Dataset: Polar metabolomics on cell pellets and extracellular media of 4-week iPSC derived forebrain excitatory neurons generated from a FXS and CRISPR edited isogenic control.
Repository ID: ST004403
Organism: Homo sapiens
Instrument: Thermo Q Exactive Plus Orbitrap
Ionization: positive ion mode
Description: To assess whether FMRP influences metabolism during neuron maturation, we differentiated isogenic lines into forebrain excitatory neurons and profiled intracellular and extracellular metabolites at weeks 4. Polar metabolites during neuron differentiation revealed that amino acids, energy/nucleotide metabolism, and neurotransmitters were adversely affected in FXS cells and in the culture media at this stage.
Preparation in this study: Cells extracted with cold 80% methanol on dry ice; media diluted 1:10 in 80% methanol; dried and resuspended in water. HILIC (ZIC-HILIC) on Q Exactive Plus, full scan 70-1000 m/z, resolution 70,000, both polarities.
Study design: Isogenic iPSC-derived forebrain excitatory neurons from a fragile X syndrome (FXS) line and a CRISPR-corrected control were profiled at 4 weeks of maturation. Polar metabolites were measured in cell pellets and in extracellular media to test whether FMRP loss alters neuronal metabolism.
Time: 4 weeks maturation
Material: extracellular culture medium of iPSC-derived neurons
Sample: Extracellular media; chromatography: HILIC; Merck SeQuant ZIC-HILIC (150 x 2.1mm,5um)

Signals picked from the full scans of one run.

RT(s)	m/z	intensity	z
440	192.087	7.5e4	-
440	146.060	6.3e4	-
440	123.117	4.3e4	-
441	258.097	6.2e5	1
441	230.102	5.9e5	1
441	239.139	4.2e5	1
441	112.051	2.9e5	-
441	222.098	2.3e5	-
441	308.134	1.8e5	-
441	73.529	1.8e5	-
441	156.984	1.6e5	-
441	135.067	1.4e5	-
441	213.094	1.4e5	-
441	174.076	1.2e5	-
441	79.022	1.1e5	-
441	215.094	9.9e4	-
441	212.082	7.1e4	-
441	171.077	6.8e4	-
441	313.176	6.5e4	-
441	365.207	6.1e4	-
441	388.181	5.9e4	-
443	342.118	2.0e5	-
443	214.099	2.0e5	-
443	398.092	1.6e5	-
443	144.077	1.5e5	-
443	393.050	1.4e5	-
443	176.093	1.2e5	-
443	204.087	1.1e5	-
443	127.062	1.1e5	-
443	200.008	8.0e4	-
443	194.010	7.8e4	-
443	241.102	7.0e4	-
443	372.095	6.7e4	-
443	180.077	6.6e4	-
443	215.103	6.5e4	-
444	158.154	8.1e5	1
444	711.070	5.0e5	-
444	715.064	4.8e5	-
444	444.057	3.0e5	-
444	340.047	2.8e5	-
444	446.054	2.8e5	-
444	709.073	2.4e5	-
444	499.057	2.2e5	-
444	179.041	1.7e5	-
444	501.054	1.7e5	-
444	336.053	1.7e5	-
444	497.060	1.6e5	-
444	212.087	1.6e5	-
444	287.044	9.8e4	-
444	391.053	9.5e4	-
444	503.051	9.0e4	-
444	181.097	8.6e4	-
444	264.108	8.2e4	-
444	228.124	6.7e4	-
446	713.067	6.3e5	-
446	338.050	3.4e5	-
446	717.061	2.7e5	-
446	198.011	2.1e5	-
446	285.047	1.6e5	-
446	177.044	1.5e5	-
446	448.051	1.4e5	-
446	113.046	1.4e5	-
446	304.086	1.4e5	-
446	193.134	1.3e5	-
446	183.087	1.3e5	-
446	342.044	1.1e5	-
446	719.057	1.1e5	-
446	182.033	1.1e5	-
446	130.050	9.9e4	-
446	287.060	8.6e4	-
446	442.059	7.4e4	-
446	83.050	6.0e4	-
446	111.044	5.5e4	-
447	129.055	7.4e4	-
447	363.118	6.9e4	-
447	163.087	5.9e4	-
447	163.112	5.8e4	-
447	383.217	4.8e4	-
448	96.922	9.3e4	-
448	403.132	9.3e4	-
448	309.042	9.1e4	-
448	368.425	5.9e4	-
448	136.112	5.8e4	-
448	453.343	5.6e4	-
448	130.061	5.1e4	-
448	147.055	4.4e4	-
450	338.082	1.6e5	-
450	284.164	7.2e4	-
450	234.185	6.6e4	-
450	184.030	6.0e4	-
450	116.067	5.8e4	-
450	216.124	5.8e4	-
451	80.948	3.7e5	-
451	403.111	2.4e5	-
451	174.087	1.5e5	-
451	292.036	9.6e4	-
451	194.092	6.5e4	-
453	165.077	1.5e5	-
453	82.945	1.4e5	-
453	240.180	6.2e4	-
453	154.134	5.3e4	-
454	347.094	2.5e5	-
454	284.197	2.2e5	-
454	425.093	1.0e5	-
454	166.065	6.5e4	-
454	259.190	5.3e4	-
457	247.140	2.5e5	-
457	428.275	1.8e5	-
457	161.096	9.0e4	-
457	369.076	7.2e4	-
458	89.108	3.1e5	-
458	180.003	2.1e5	-
458	436.342	5.0e4	-
460	305.069	6.9e5	-
460	260.071	2.4e5	-
460	236.073	1.8e5	-
460	278.248	1.1e5	-
460	74.099	1.0e5	-
460	345.980	1.0e5	-
460	229.118	9.9e4	-
460	170.129	8.6e4	-
460	234.149	6.0e4	-
461	120.056	3.6e5	-
461	261.087	2.8e5	-
461	375.117	1.3e5	-
461	175.119	1.1e5	-
461	122.097	9.5e4	-
461	173.041	8.7e4	-
461	126.078	8.6e4	-
461	162.076	8.2e4	-
461	206.067	7.7e4	-
461	265.139	7.6e4	-
463	142.048	8.3e5	-
463	194.085	4.5e5	-
463	137.082	4.2e5	-
463	198.043	3.4e5	-
463	230.045	3.1e5	-
463	402.133	3.1e5	-
463	283.075	2.8e5	-
463	172.116	2.5e5	-
463	190.108	2.4e5	-
463	180.062	1.8e5	-
463	364.121	1.4e5	-
463	216.065	1.2e5	-
463	280.169	1.0e5	-
463	180.102	9.4e4	-
463	168.069	8.3e4	-
463	261.121	7.3e4	-
464	380.151	7.7e5	1
464	98.060	7.1e5	-
464	143.082	7.0e5	-
464	341.174	6.4e5	1
464	213.090	6.2e5	-
464	214.067	5.8e5	-
464	124.079	4.3e5	-
464	314.138	3.6e5	-
464	233.036	3.4e5	-
464	424.115	3.0e5	1
464	396.129	2.4e5	-
464	235.072	2.2e5	-
464	299.053	2.2e5	-
464	110.060	1.9e5	-
464	214.012	1.5e5	-
464	169.134	1.5e5	-
464	105.045	1.4e5	-
464	103.052	1.4e5	-
464	433.203	1.3e5	-
464	271.143	1.1e5	-
464	193.095	1.1e5	-
464	159.076	1.1e5	-
464	318.097	9.4e4	-
464	112.059	6.7e4	-
464	353.122	6.7e4	-
464	198.128	6.6e4	-
464	285.124	6.3e4	-
466	224.112	2.5e5	-
466	274.071	1.6e5	-
466	455.185	1.5e5	-
466	414.101	1.3e5	-
466	138.091	1.3e5	-
466	436.084	1.1e5	-
466	240.109	1.1e5	-
466	251.017	8.8e4	-
467	75.058	1.7e5	-
467	274.092	1.7e5	-
467	317.025	1.7e5	-
467	326.138	1.4e5	-
467	277.139	1.3e5	-
467	85.029	1.2e5	-
467	140.038	1.2e5	-
467	124.041	1.1e5	-
467	194.104	8.7e4	-
467	171.153	8.2e4	-
467	183.078	8.0e4	-
467	236.164	5.8e4	-
468	314.084	4.3e5	-
468	111.068	4.2e5	-
468	120.058	4.1e5	-
468	137.082	3.2e5	-
468	133.063	2.6e5	-
468	142.134	2.4e5	-
468	336.066	2.0e5	-
468	353.174	1.9e5	-
468	446.109	1.9e5	-
468	381.079	1.9e5	-
468	211.019	1.8e5	-
468	251.054	1.5e5	-
468	156.061	1.3e5	-
468	261.093	1.2e5	-
468	365.207	9.6e4	-
468	121.072	8.8e4	-
468	252.048	8.1e4	-
468	166.046	6.9e4	-
470	82.053	2.3e5	-
470	154.048	2.2e5	-
470	392.151	2.1e5	-
470	414.133	1.6e5	-
470	331.054	1.4e5	-
470	168.102	9.9e4	-
471	287.028	1.7e5	-
471	343.164	1.5e5	-
471	140.107	1.3e5	-
471	124.076	8.5e4	-
471	167.090	7.7e4	-
471	263.146	7.2e4	-
473	111.069	5.8e5	-
473	367.165	4.9e5	-
473	133.074	4.6e5	-
473	377.185	2.6e5	-
473	154.990	1.4e5	-
473	421.132	1.3e5	-
473	184.073	1.2e5	-
473	100.040	1.1e5	-
473	411.128	9.2e4	-
473	150.066	9.1e4	-
473	101.060	9.1e4	-
473	140.071	8.5e4	-
473	198.088	6.6e4	-
473	302.196	5.8e4	-
474	194.033	6.5e5	-
474	182.093	6.5e5	-
474	115.089	3.3e5	-
474	88.113	2.7e5	-
474	341.081	2.0e5	-
474	491.180	1.9e5	-
474	284.106	1.8e5	-
474	133.076	9.2e4	-
474	97.085	8.2e4	-
474	128.090	7.2e4	-
476	87.092	7.7e5	-
476	131.082	3.5e5	-
476	368.063	3.5e5	-
476	156.057	2.4e5	-
476	457.143	2.3e5	-
476	156.096	2.2e5	-
476	94.063	1.9e5	-
476	156.098	1.9e5	-
476	115.051	1.7e5	-
476	254.021	1.4e5	-
476	340.259	1.0e5	-
476	221.018	9.9e4	-
476	311.146	9.4e4	-
476	103.087	9.0e4	-
476	319.086	8.8e4	-
476	180.102	6.9e4	-
477	132.082	2.7e5	-
477	390.045	2.5e5	-
477	216.015	2.4e5	-
477	156.013	2.1e5	-
477	333.116	1.7e5	-
477	156.093	1.4e5	-
477	179.056	1.3e5	-
477	355.097	1.3e5	-
477	522.135	1.2e5	-
477	119.086	1.1e5	-
477	124.042	1.1e5	-
477	610.183	9.6e4	-
477	353.036	8.9e4	-
477	158.093	8.5e4	-
477	220.119	7.8e4	-
477	110.097	6.2e4	-
478	369.061	6.9e5	1
478	389.048	5.9e5	-
478	156.091	5.2e5	-
478	377.092	3.1e5	-
478	110.075	2.6e5	-
478	333.128	2.0e5	-
478	362.083	1.9e5	-
478	110.079	1.5e5	-
478	121.076	1.4e5	-
478	234.054	1.3e5	-
478	300.645	1.2e5	-
478	190.050	8.7e4	-
480	566.099	3.1e5	1
480	105.111	1.0e5	-
480	708.510	8.4e4	-
480	524.131	7.0e4	-
481	209.033	3.4e5	-
481	255.018	1.3e5	-
481	194.078	1.1e5	-
481	90.053	9.2e4	-
483	368.091	3.0e5	-
483	253.023	2.9e5	-
483	112.059	1.3e5	-
483	348.070	9.6e4	-
483	142.061	9.2e4	-
483	184.079	7.9e4	-
483	126.128	7.4e4	-
483	170.081	6.2e4	-
484	134.071	2.1e5	-
484	391.043	2.1e5	-
484	160.153	1.4e5	-
486	147.069	4.4e5	-
486	130.044	4.2e5	-
486	557.099	3.0e5	1
486	346.097	2.3e5	-
486	147.064	1.9e5	-
486	324.128	1.7e5	-
486	239.014	1.6e5	-
486	535.116	1.5e5	-
486	211.029	1.3e5	-
486	153.066	1.0e5	-
486	110.080	7.7e4	-
486	137.090	7.3e4	-
487	207.014	3.3e5	-
487	89.080	2.7e5	-
487	130.043	2.4e5	-
487	147.067	2.3e5	-
487	324.115	2.0e5	-
487	139.050	1.9e5	-
487	112.040	1.9e5	-
487	192.044	1.6e5	-
487	536.143	1.4e5	-
487	407.064	1.2e5	-
487	226.050	9.8e4	-
487	213.094	8.6e4	-
487	155.093	7.5e4	-
488	142.123	4.8e5	-
488	337.109	2.3e5	-
488	358.065	2.0e5	-
488	505.147	1.7e5	-
488	225.054	1.3e5	-
488	85.029	1.2e5	-
488	162.103	1.2e5	-
488	375.065	1.2e5	-
488	286.310	1.1e5	-
488	237.196	1.1e5	-
488	513.135	9.7e4	-
488	521.124	9.5e4	-
488	340.093	9.3e4	-
488	154.123	7.6e4	-
488	167.154	7.4e4	-
488	189.113	7.2e4	-
488	353.074	7.1e4	-
490	152.032	5.6e5	-
490	337.097	3.3e5	-
490	315.115	3.2e5	-
490	315.127	3.2e5	-
490	461.184	1.6e5	-
490	368.185	1.1e5	-
490	346.109	1.0e5	-
490	124.076	9.2e4	-
490	673.198	8.4e4	-
490	455.185	7.1e4	-
491	359.091	5.1e5	-
491	380.047	2.3e5	-
491	173.092	2.1e5	-
491	527.142	2.0e5	-
491	331.092	1.9e5	-
491	193.058	1.1e5	-
491	275.103	9.2e4	-
493	130.054	5.3e5	-
493	98.097	4.5e5	-
493	131.047	3.4e5	-
493	402.128	2.2e5	-
493	210.072	1.9e5	-
493	147.086	1.8e5	-
493	130.058	1.7e5	-
493	147.064	1.5e5	-
493	127.050	1.4e5	-
493	251.054	1.2e5	-
493	278.248	1.1e5	-
493	209.038	1.1e5	-
493	167.082	1.0e5	-
493	85.041	9.8e4	-
493	126.128	8.5e4	-
493	165.102	8.5e4	-
493	71.069	7.1e4	-
493	284.331	6.5e4	-
494	129.139	3.1e5	-
494	582.272	1.8e5	-
494	446.261	1.7e5	-
494	360.061	1.2e5	-
494	186.149	6.7e4	-
496	381.079	8.3e5	1
496	533.157	2.5e5	-
496	360.150	1.9e5	-
496	542.157	6.6e4	-
496	205.109	6.0e4	-
496	405.021	6.0e4	-
